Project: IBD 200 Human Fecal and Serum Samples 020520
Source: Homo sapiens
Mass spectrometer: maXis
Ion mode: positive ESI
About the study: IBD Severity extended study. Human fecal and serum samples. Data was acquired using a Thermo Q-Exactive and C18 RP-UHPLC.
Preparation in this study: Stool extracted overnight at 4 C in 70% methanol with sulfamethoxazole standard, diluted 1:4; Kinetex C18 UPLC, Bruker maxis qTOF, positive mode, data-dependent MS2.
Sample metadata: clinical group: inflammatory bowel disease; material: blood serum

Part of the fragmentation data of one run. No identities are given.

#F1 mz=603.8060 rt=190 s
|m/e|I|
|-----|-----|
|574.295|100|
|445.253|92|
|431.155|71|
|302.099|67|
|120.081|64|
|403.161|44|
|284.086|40|
|449.164|36|
|421.174|32|
|446.258|30|
|544.236|30|
|534.250|24|
|432.157|24|
|562.250|21|
|575.291|18|
|516.243|18|
|320.124|16|
|233.164|16|
|235.107|15|
|388.226|12|
|450.167|11|
|263.102|11|
|556.282|11|
|331.211|11|
|187.069|11|
|121.083|11|
|370.155|10|
|169.058|9|

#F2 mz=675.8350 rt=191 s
|m/e|I|
|-----|-----|
|645.330|100|
|445.254|79|
|646.334|47|
|446.148|40|
|428.139|35|
|574.293|32|
|446.253|31|
|102.054|30|
|593.219|27|
|274.098|26|
|145.061|23|
|594.224|19|
|575.296|19|
|400.150|18|
|667.309|17|
|187.071|16|
|539.269|15|
|666.806|14|
|276.107|12|
|559.252|11|
|506.213|10|
|670.276|10|
|613.277|10|
|455.205|9|
|549.209|9|
|566.223|9|
|447.156|9|
|604.329|9|

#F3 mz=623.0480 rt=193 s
|m/e|I|
|-----|-----|
|540.005|100|
|477.991|31|
|558.016|31|
|475.994|21|
|393.971|19|
|455.991|14|
|541.009|10|
|415.975|9|
|413.975|8|
|353.953|8|
|457.981|7|
|351.959|5|
|331.952|5|
|478.984|5|
|269.936|5|
|395.964|5|
|291.939|4|
|329.957|4|

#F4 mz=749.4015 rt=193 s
|m/e|I|
|-----|-----|
|489.232|100|
|418.195|98|
|261.159|86|
|332.197|79|
|461.242|69|
|233.164|66|
|120.080|41|
|289.153|37|
|433.245|36|
|632.307|35|
|400.187|33|
|490.233|33|
|262.163|30|
|372.151|29|
|462.240|28|
|731.368|27|
|201.087|26|
|575.277|25|
|314.171|24|
|258.107|23|
|354.171|21|
|175.108|21|
|518.263|17|
|283.112|17|
|371.191|16|
|547.285|15|
|333.200|15|
|355.172|14|

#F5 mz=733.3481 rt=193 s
|m/e|I|
|-----|-----|
|645.331|100|
|445.254|62|
|574.297|56|
|389.127|48|
|561.175|34|
|646.333|33|
|708.249|30|
|632.801|27|
|724.331|24|
|644.007|23|
|724.821|22|
|446.152|18|
|242.077|17|
|632.305|17|
|575.301|17|
|361.133|14|
|260.087|13|
|388.227|12|
|446.250|12|
|562.182|12|
|709.253|12|
|543.173|12|
|603.782|11|
|187.071|10|
|725.333|9|
|175.118|8|
|525.157|8|
|647.342|8|

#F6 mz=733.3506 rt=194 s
|m/e|I|
|-----|-----|
|645.329|100|
|445.250|67|
|574.295|58|
|644.009|50|
|389.130|45|
|632.299|37|
|561.180|36|
|646.333|30|
|708.245|26|
|724.829|26|
|361.134|26|
|632.799|24|
|724.326|22|
|260.087|21|
|446.151|21|
|543.165|20|
|203.067|17|
|562.178|16|
|187.069|16|
|244.096|15|
|331.208|14|
|388.232|13|
|575.297|13|
|390.134|12|
|645.019|12|
|359.120|12|
|371.115|11|
|242.079|11|

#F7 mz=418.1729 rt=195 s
|m/e|I|
|-----|-----|
|168.057|100|
|170.054|27|
|186.067|17|
|115.054|13|
|151.027|8|
|169.061|6|
|116.060|5|
|153.026|4|
|362.097|4|
|180.054|4|
|364.187|4|
|125.018|4|
|264.866|4|
|360.901|3|

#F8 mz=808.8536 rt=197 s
|m/e|I|
|-----|-----|
|445.247|100|
|645.332|93|
|540.133|88|
|574.300|87|
|759.844|85|
|175.120|77|
|760.340|73|
|442.155|73|
|646.329|58|
|596.197|52|
|354.067|47|
|256.094|44|
|313.111|43|
|762.260|41|
|799.826|40|
|807.292|40|
|758.410|39|
|428.149|37|
|751.871|36|
|762.889|34|
|64.971|33|
|760.843|32|
|761.869|32|

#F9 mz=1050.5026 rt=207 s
|m/e|I|
|-----|-----|
|489.231|100|
|762.329|96|
|633.288|62|
|562.258|39|
|876.374|37|
|763.334|33|
|615.275|33|
|602.317|33|
|418.194|30|
|819.355|29|
|544.240|27|
|744.332|26|
|634.299|21|
|1032.459|18|
|534.254|17|
|605.295|16|
|933.405|14|
|449.167|14|
|934.384|13|
|490.232|13|
|431.152|12|
|734.360|12|
|302.094|12|
|1033.486|12|
|764.327|12|
|877.359|12|
|461.240|11|
|820.356|11|

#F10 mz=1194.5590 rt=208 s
|m/e|I|
|-----|-----|
|907.408|100|
|906.385|91|
|644.026|69|

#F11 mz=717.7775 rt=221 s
|m/e|I|
|-----|-----|
|682.238|100|
|709.244|75|
|709.745|69|
|682.746|66|
|469.663|63|
|673.734|58|
|673.239|48|
|708.761|45|
|630.221|40|
|683.236|35|
|120.082|33|
|470.156|32|
|585.204|27|
|177.084|26|
|683.746|26|
|527.672|22|
|710.255|22|
|527.177|21|
|471.655|21|
|659.751|19|
|660.229|19|
|674.230|19|
|584.695|18|
|700.248|18|
|482.651|17|
|711.262|17|
|528.181|16|
|651.723|16|

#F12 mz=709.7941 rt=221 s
|m/e|I|
|-----|-----|
|177.086|100|
|120.079|58|
|324.154|31|
|235.107|23|
|346.136|18|
|665.753|13|
|665.247|13|
|550.223|13|
|700.771|12|
|382.171|10|
|701.264|9|
|621.736|9|
|657.243|9|
|497.197|8|
|679.264|8|
|534.205|8|
|240.130|7|
|178.087|7|
|666.255|6|
|576.211|6|
|656.750|6|
|337.152|6|
|121.085|5|
|217.096|5|
|656.246|5|
|199.070|5|
|692.753|4|
|702.291|4|

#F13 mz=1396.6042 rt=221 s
|m/e|I|
|-----|-----|
|1073.418|100|
|1220.488|59|
|1074.417|53|
|1221.489|50|
|869.320|41|
|657.290|35|
|1307.517|31|
|740.287|24|
|1379.550|23|
|870.328|22|
|1222.485|20|
|926.351|18|
|658.287|17|
|1378.552|15|
|1308.520|14|
|786.332|13|
|1075.404|13|
|1309.521|11|
|787.321|11|
|1045.433|11|
|927.347|10|
|900.370|9|
|1290.500|8|
|1046.422|7|
|1016.421|7|
|1076.427|7|
|1056.400|7|
|741.275|7|

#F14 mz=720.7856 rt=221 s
|m/e|I|
|-----|-----|
|717.759|100|
|718.260|84|
|718.763|39|
|719.263|17|
|682.237|4|
|709.255|3|
|709.743|3|
|682.738|3|
|177.087|3|
|120.080|2|

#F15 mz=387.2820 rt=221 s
|m/e|I|
|-----|-----|
|205.130|100|
|178.118|15|
|206.131|11|
|179.122|7|
|289.915|4|

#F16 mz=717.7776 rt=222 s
|m/e|I|
|-----|-----|
|682.736|100|
|709.252|85|
|682.245|77|
|469.667|70|
|527.182|59|
|584.698|59|
|708.761|57|
|709.761|45|
|120.079|42|
|683.241|41|
|710.256|40|
|673.232|37|
|470.163|35|
|177.089|33|
|711.268|30|
|527.677|29|
|585.699|28|
|528.182|28|
|673.733|28|
|235.109|24|
|711.764|23|
|659.236|22|
|683.732|22|
|352.162|20|
|684.249|19|
|700.241|18|
|664.233|18|
|585.200|16|

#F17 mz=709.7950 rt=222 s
|m/e|I|
|-----|-----|
|177.087|100|
|120.079|81|
|324.152|31|
|701.275|23|
|235.107|17|
|679.272|13|
|240.132|12|
|621.735|12|
|346.137|11|
|494.205|11|
|497.199|10|
|665.753|9|
|498.183|8|
|622.248|8|
|550.225|8|
|665.246|8|
|701.772|7|
|651.255|7|
|325.161|7|
|656.749|6|
|657.236|6|
|644.012|6|
|348.135|6|
|207.114|5|
|648.240|5|
|121.082|5|
|205.092|5|
|551.243|5|

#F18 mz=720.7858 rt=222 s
|m/e|I|
|-----|-----|
|718.255|100|
|717.759|76|
|718.758|49|
|719.259|19|
|469.668|6|
|682.731|5|
|682.247|5|
|709.753|4|
|527.168|4|
|673.720|3|
|585.193|3|
|584.692|3|
|709.253|3|
|177.088|2|
|470.159|2|
|527.681|2|

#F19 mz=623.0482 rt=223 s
|m/e|I|
|-----|-----|
|540.005|100|
|477.989|42|
|558.016|39|
|475.993|24|
|455.988|19|
|393.969|17|
|541.010|16|
|413.973|13|
|415.973|13|
|478.989|8|
|331.955|8|
|351.958|7|
|559.018|7|
|289.944|7|
|457.983|6|
|395.968|6|
|391.977|6|
|269.938|5|
|333.953|5|
|290.926|5|

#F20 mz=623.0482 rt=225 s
|m/e|I|
|-----|-----|
|540.006|100|
|477.988|40|
|558.015|31|
|393.971|18|
|475.994|18|
|455.984|17|
|415.971|13|
|413.976|10|
|541.007|6|
|559.022|6|
|351.963|6|
|331.950|6|
|457.983|5|

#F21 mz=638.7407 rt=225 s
|m/e|I|
|-----|-----|
|565.189|100|
|565.698|97|
|120.078|83|
|542.185|65|
|630.210|62|
|629.714|57|
|543.189|54|
|524.336|41|
|491.663|40|

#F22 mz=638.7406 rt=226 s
|m/e|I|
|-----|-----|
|565.188|100|
|120.079|65|
|565.685|33|
|542.190|29|
|542.689|21|
|615.717|21|
|630.719|18|
|505.172|17|
|556.186|16|
|240.132|15|
|630.223|14|
|566.696|14|
|616.215|14|
|166.084|13|
|167.088|12|
|559.182|11|
|505.653|11|
|566.193|10|
|491.658|9|

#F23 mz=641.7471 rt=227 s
|m/e|I|
|-----|-----|
|639.220|100|
|638.727|95|
|639.728|58|
|565.193|34|
|640.228|20|
|630.218|18|
|120.081|16|
|166.082|14|
|438.813|11|
|602.024|11|
|641.742|10|
|177.102|9|
|505.179|9|
|491.650|9|
|542.690|8|
|566.208|8|
|506.166|8|
|556.186|8|
|441.944|7|

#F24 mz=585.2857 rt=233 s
|m/e|I|
|-----|-----|
|299.138|100|
|285.123|68|
|568.241|35|
|287.138|33|
|286.130|21|
|300.144|19|
|569.250|19|
|267.112|15|
|301.156|10|
|288.144|10|
|282.113|9|
|550.236|8|
|239.117|8|
|227.118|7|
|271.108|7|
|283.111|7|
|532.222|7|
|551.241|7|
|174.089|6|
|495.214|5|
|225.106|5|
|241.136|5|
|540.254|5|
|508.232|4|
|271.145|4|
|509.227|4|
|436.195|4|
|490.206|4|

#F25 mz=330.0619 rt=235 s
|m/e|I|
|-----|-----|
|156.075|100|
|311.084|99|
|108.043|93|
|218.024|86|
|156.008|83|
|211.040|61|
|252.036|42|

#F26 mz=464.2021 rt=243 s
|m/e|I|
|-----|-----|
|203.069|100|
|288.158|54|
|137.059|24|
|204.075|14|
|289.153|9|
|212.917|6|
|200.011|6|
|217.121|6|

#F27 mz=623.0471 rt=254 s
|m/e|I|
|-----|-----|
|540.005|100|
|477.987|40|
|558.016|31|
|475.995|22|
|455.985|18|
|393.973|15|
|541.010|14|
|413.978|12|
|415.974|11|
|331.953|5|
|248.983|5|
|353.954|5|
|351.962|5|
|311.946|4|
|479.005|4|
|559.018|4|
|269.937|4|

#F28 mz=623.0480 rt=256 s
|m/e|I|
|-----|-----|
|540.006|100|
|477.987|46|
|558.017|37|
|475.995|26|
|393.968|25|
|455.988|23|
|541.010|19|
|415.975|15|
|331.953|14|
|413.979|13|
|351.959|8|
|457.983|6|
|478.993|6|
|125.989|6|
|559.022|6|
|352.945|5|
|411.983|5|
|289.944|5|

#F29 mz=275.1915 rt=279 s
|m/e|I|
|-----|-----|
|97.101|100|
|125.097|73|
|83.086|42|
|107.085|38|
|171.102|38|
|81.070|35|
|69.069|15|
|79.053|13|
|153.088|12|
|84.089|10|
|117.072|8|
|98.107|8|
|189.114|7|
|84.958|7|
|135.079|7|
|143.102|7|
|91.055|7|
|258.177|6|
|114.919|6|
|101.058|6|
|93.069|5|

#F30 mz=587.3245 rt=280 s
|m/e|I|
|-----|-----|
|331.142|100|
|313.135|62|
|332.145|24|
|558.021|17|
|99.985|9|
|227.058|9|
|314.140|6|
|245.072|6|
|349.154|5|
|424.960|5|

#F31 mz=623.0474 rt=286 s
|m/e|I|
|-----|-----|
|540.006|100|
|477.991|34|
|558.017|27|
|393.971|23|
|455.988|22|
|475.992|20|
|415.974|12|
|413.978|11|
|331.951|7|
|541.006|7|
|351.956|6|
|289.942|5|
|478.991|5|
|248.980|4|

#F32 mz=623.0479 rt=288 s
|m/e|I|
|-----|-----|
|540.006|100|
|477.989|41|
|558.015|30|
|393.971|18|
|455.988|18|
|331.955|15|
|475.994|13|
|541.010|12|
|413.975|12|
|415.973|9|
|395.966|7|
|559.018|7|
|289.946|6|

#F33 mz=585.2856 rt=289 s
|m/e|I|
|-----|-----|
|299.138|100|
|285.123|68|
|568.244|48|
|287.138|34|
|300.144|26|
|286.128|20|
|569.247|19|
|267.112|16|
|282.111|15|
|301.153|11|
|227.118|11|
|288.141|8|
|508.224|7|
|550.235|7|
|490.215|6|
|495.216|6|
|241.132|6|
|297.121|5|
|570.251|5|
|509.225|4|
|412.188|4|
|174.089|4|
|239.117|4|
|225.099|4|
|268.112|4|
|189.101|4|
|456.191|3|
|524.254|3|

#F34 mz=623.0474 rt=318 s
|m/e|I|
|-----|-----|
|540.007|100|
|477.988|41|
|558.012|34|
|475.992|20|
|413.976|17|
|415.972|16|
|455.988|15|
|541.006|15|
|393.973|14|
|351.959|10|
|478.987|8|
|329.957|8|
|331.952|7|
|457.980|7|

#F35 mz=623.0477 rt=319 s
|m/e|I|
|-----|-----|
|540.007|100|
|477.988|42|
|558.017|36|
|393.971|27|
|455.986|19|
|475.993|16|
|415.972|14|
|331.953|14|
|541.008|13|
|413.977|13|
|457.984|9|
|289.938|7|
|351.965|7|
|478.990|7|
|291.939|5|
|329.966|5|
|248.980|5|

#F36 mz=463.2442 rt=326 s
|m/e|I|
|-----|-----|
|191.105|100|
|205.121|55|
|141.017|52|
|217.122|45|
|245.154|23|
|287.199|20|
|163.074|18|
|149.060|15|
|85.028|14|
|192.109|14|
|165.090|11|
|461.312|9|
|95.013|9|
|113.023|8|
|206.124|8|
|203.108|8|
|123.006|7|
|285.187|7|
|131.032|5|
|288.204|5|
|231.136|5|
|227.148|5|
|142.018|4|
|145.062|4|
|175.072|4|
|350.132|4|
|255.139|4|
|159.031|4|

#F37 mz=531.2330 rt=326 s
|m/e|I|
|-----|-----|
|355.189|100|
|309.182|36|
|356.190|26|
|485.216|12|
|310.187|10|
|486.230|6|
|199.021|4|
|357.194|3|
|267.091|2|

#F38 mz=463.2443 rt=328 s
|m/e|I|
|-----|-----|
|191.105|100|
|205.122|70|
|141.017|53|
|217.122|40|
|245.154|24|
|165.091|24|
|287.202|19|
|461.310|19|
|192.110|16|
|149.060|15|
|113.023|13|
|163.073|13|
|231.135|12|
|85.028|9|
|206.126|9|
|142.019|9|
|203.108|8|
|159.027|6|
|123.008|6|
|349.125|6|
|95.011|5|
|243.137|4|
|103.053|4|
|164.079|4|
|131.047|4|
|215.107|4|
|193.110|4|
|199.114|4|

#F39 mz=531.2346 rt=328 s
|m/e|I|
|-----|-----|
|355.186|100|
|309.183|33|
|356.188|28|
|485.215|14|
|310.184|9|
|416.964|6|
|327.194|6|
|373.202|4|

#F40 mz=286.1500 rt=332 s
|m/e|I|
|-----|-----|
|115.053|100|
|201.054|85|
|143.049|46|
|135.044|45|
|171.044|33|
|173.059|13|
|202.055|9|
|144.053|8|
|112.075|8|
|116.059|7|
|136.047|5|
|84.959|4|
|80.052|4|
|131.052|4|
|117.068|3|
|89.040|3|
|159.043|3|
|160.919|3|
|232.938|3|
|79.055|3|
|150.091|2|

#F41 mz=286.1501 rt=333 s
|m/e|I|
|-----|-----|
|115.053|100|
|201.054|83|
|143.049|57|
|135.043|48|
|171.044|41|
|202.056|13|
|173.059|9|
|116.057|8|
|159.043|7|
|172.046|6|
|151.099|5|
|117.070|5|
|130.999|4|
|144.051|4|
|214.921|3|
|81.063|3|
|112.073|3|
|136.044|3|
|74.932|3|
|174.064|3|
|178.890|3|
|206.901|3|

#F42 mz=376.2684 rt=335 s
|m/e|I|
|-----|-----|
|302.185|100|
|292.201|92|
|209.127|65|
|275.175|58|
|293.186|52|
|218.128|40|
|303.189|25|
|125.069|19|
|126.054|18|
|208.143|18|
|210.129|15|
|219.114|14|
|191.116|12|
|274.192|10|
|358.249|9|
|294.185|6|
|343.221|6|
|276.180|6|
|260.153|4|
|294.898|4|
|359.251|3|
|192.117|3|
|108.045|3|
|344.227|3|
|211.114|3|
|304.186|2|
|57.071|2|
|141.967|2|

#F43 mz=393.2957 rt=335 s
|m/e|I|
|-----|-----|
|376.258|100|
|302.186|23|
|293.183|19|
|377.264|16|
|292.200|13|
|303.186|7|
|81.073|6|
|275.172|5|

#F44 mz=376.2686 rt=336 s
|m/e|I|
|-----|-----|
|302.186|100|
|292.201|78|
|209.128|75|
|275.174|43|
|293.187|39|
|218.127|32|
|125.069|21|
|126.055|19|
|303.187|16|
|208.144|16|
|191.117|13|
|219.112|10|
|210.128|8|
|274.189|7|
|276.181|7|
|358.249|7|
|261.153|5|
|124.087|5|
|228.116|4|
|260.148|4|
|276.887|3|
|220.123|3|
|294.899|3|
|85.062|3|
|135.056|3|
|294.188|3|
|206.947|2|
|289.938|2|

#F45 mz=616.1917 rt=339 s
|m/e|I|
|-----|-----|
|540.010|100|
|557.164|98|
|475.999|47|
|477.987|42|
|558.009|25|

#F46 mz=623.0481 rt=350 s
|m/e|I|
|-----|-----|
|540.006|100|
|558.016|34|
|477.990|27|
|455.985|20|
|393.969|19|
|475.998|13|
|415.969|12|
|413.976|11|
|541.011|11|
|395.967|7|
|289.941|6|
|331.951|6|
|457.984|6|
|456.999|4|

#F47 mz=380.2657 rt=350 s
|m/e|I|
|-----|-----|
|264.267|100|
|82.064|31|
|265.268|18|
|93.070|15|
|110.098|5|
|79.053|4|
|262.251|4|

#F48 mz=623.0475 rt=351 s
|m/e|I|
|-----|-----|
|540.008|100|
|477.990|46|
|558.015|29|
|393.971|24|
|455.989|21|
|475.997|20|
|413.977|15|
|415.972|13|
|541.014|10|
|290.931|9|
|457.984|9|
|331.952|9|
|371.974|5|
|559.031|5|

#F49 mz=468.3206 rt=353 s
|m/e|I|
|-----|-----|
|184.072|100|
|104.107|38|
|124.999|18|
|86.097|10|
|185.075|9|
|285.243|5|
|468.314|4|
|450.295|4|
|166.062|4|
|71.072|3|
|105.110|3|
|258.109|2|

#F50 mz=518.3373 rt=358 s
|m/e|I|
|-----|-----|
|184.072|100|
|104.106|50|
|146.982|12|
|185.074|8|
|124.997|7|
|312.263|7|
|86.098|6|
|105.111|6|
|501.318|5|
|311.257|5|
|457.238|4|

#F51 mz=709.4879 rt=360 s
|m/e|I|
|-----|-----|
|709.478|100|
|104.106|7|
|446.963|6|
|239.082|6|
|266.927|6|
